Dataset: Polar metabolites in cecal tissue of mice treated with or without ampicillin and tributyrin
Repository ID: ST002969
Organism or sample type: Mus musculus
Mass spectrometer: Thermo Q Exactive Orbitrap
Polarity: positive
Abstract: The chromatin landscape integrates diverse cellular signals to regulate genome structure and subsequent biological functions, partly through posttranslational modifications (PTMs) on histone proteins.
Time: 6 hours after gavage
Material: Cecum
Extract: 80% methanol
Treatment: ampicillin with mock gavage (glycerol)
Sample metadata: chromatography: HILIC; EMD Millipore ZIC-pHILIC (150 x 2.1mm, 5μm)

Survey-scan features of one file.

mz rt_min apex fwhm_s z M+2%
100.050 6.23 4.5e4 139 - -
236.113 6.23 4.4e4 29 - -
819.449 6.23 9.5e4 27 1 15
264.268 6.26 1.1e5 66 - -
266.284 6.26 1.0e5 77 - -
797.467 6.26 6.2e5 33 - -
456.331 6.26 9.3e4 19 1 -
350.117 6.29 8.9e4 21 - -
417.117 6.29 6.0e4 17 - -
553.294 6.30 5.3e4 19 1 -
263.139 6.32 7.8e4 36 - -
210.087 6.32 7.2e4 116 - -
243.134 6.32 5.9e4 21 - -
74.071 6.32 4.2e4 25 - -
198.112 6.32 4.2e4 117 - -
203.139 6.35 1.2e5 31 - -
176.037 6.35 8.1e4 23 - -
124.076 6.35 7.7e4 17 - -
153.058 6.35 6.4e4 15 - -
58.065 6.35 4.6e4 8 - -
556.341 6.36 4.4e5 33 1 -
574.352 6.36 2.9e5 34 1 6
799.473 6.36 9.0e4 31 - -
279.134 6.39 5.2e4 21 - -
554.325 6.42 4.4e5 33 - -
572.336 6.42 2.6e5 36 1 -
144.102 6.45 8.1e4 65 - -
552.310 6.46 7.0e4 29 - -
192.086 6.48 6.1e4 29 - -
532.293 6.49 3.6e5 42 1 5
519.113 6.49 9.3e4 19 1 -
659.404 6.49 6.7e4 19 1 -
597.286 6.49 5.9e4 17 1 -
137.046 6.51 2.1e5 19 - -
548.299 6.52 9.2e4 19 1 -
99.055 6.55 3.0e5 31 - -
81.045 6.55 1.2e5 19 - -
549.320 6.55 1.2e5 86 1 -
570.320 6.55 5.3e4 50 1 -
238.253 6.58 2.1e5 56 1 -
152.070 6.58 9.1e4 37 - -
277.199 6.58 7.5e4 176 - -
112.062 6.61 8.0e4 17 - -
546.320 6.62 5.1e5 33 1 -
478.261 6.62 5.0e4 57 - -
72.982 6.64 1.0e5 12 - -
286.103 6.64 5.5e4 15 - -
74.071 6.64 4.9e4 21 - -
146.056 6.64 4.6e4 69 - -
114.055 6.64 4.3e4 130 - -
566.265 6.65 6.3e4 27 1 -
550.292 6.65 5.7e4 31 1 -
304.211 6.67 1.3e5 15 - -
239.102 6.67 9.6e4 17 - -
111.044 6.67 7.1e4 19 - -
154.061 6.67 6.3e4 17 - -
134.117 6.67 4.7e4 21 - -
581.383 6.68 5.3e4 84 - -
151.061 6.71 5.8e5 17 1 -
276.196 6.71 3.5e5 176 - -
423.362 6.71 1.3e5 78 1 -
233.150 6.71 7.4e4 33 - -
241.093 6.71 7.0e4 15 - -
104.045 6.71 5.2e4 134 - -
204.069 6.71 4.8e4 40 - -
441.372 6.71 3.5e5 75 1 -
599.394 6.71 2.0e5 73 - -
635.415 6.71 9.4e4 77 - -
283.103 6.74 3.3e5 17 1 -
230.102 6.74 2.7e5 35 1 -
229.154 6.74 2.7e5 63 1 -
338.341 6.74 1.8e5 178 - -
158.081 6.74 8.3e4 78 - -
233.201 6.74 6.9e4 23 - -
342.202 6.74 5.8e4 76 - -
229.118 6.74 5.5e4 35 - -
379.295 6.77 8.3e4 37 1 -
87.091 6.77 6.9e4 19 - -
761.302 6.78 1.8e5 21 1 12
617.404 6.78 1.0e5 71 1 12
781.472 6.78 8.1e4 77 1 -
600.397 6.78 7.8e4 81 - -
605.440 6.78 5.6e4 54 1 -
72.982 6.80 1.1e5 8 - -
58.065 6.80 6.1e4 25 - -
556.297 6.81 2.8e5 58 1 -
503.118 6.81 8.7e4 19 1 -
578.279 6.81 7.1e4 52 1 -
270.154 6.83 1.8e5 19 - -
170.117 6.87 6.1e5 44 - -
160.133 6.87 5.6e5 23 1 -
240.102 6.87 2.6e5 19 1 -
253.128 6.87 1.9e5 21 - -
142.123 6.87 6.9e4 77 - -
249.127 6.87 4.2e4 21 - -
188.128 6.90 4.3e5 46 1 -
144.982 6.90 3.3e5 136 - -
278.211 6.90 5.6e4 138 - -
58.065 6.93 5.8e4 8 - -
101.115 6.93 4.7e4 149 - -
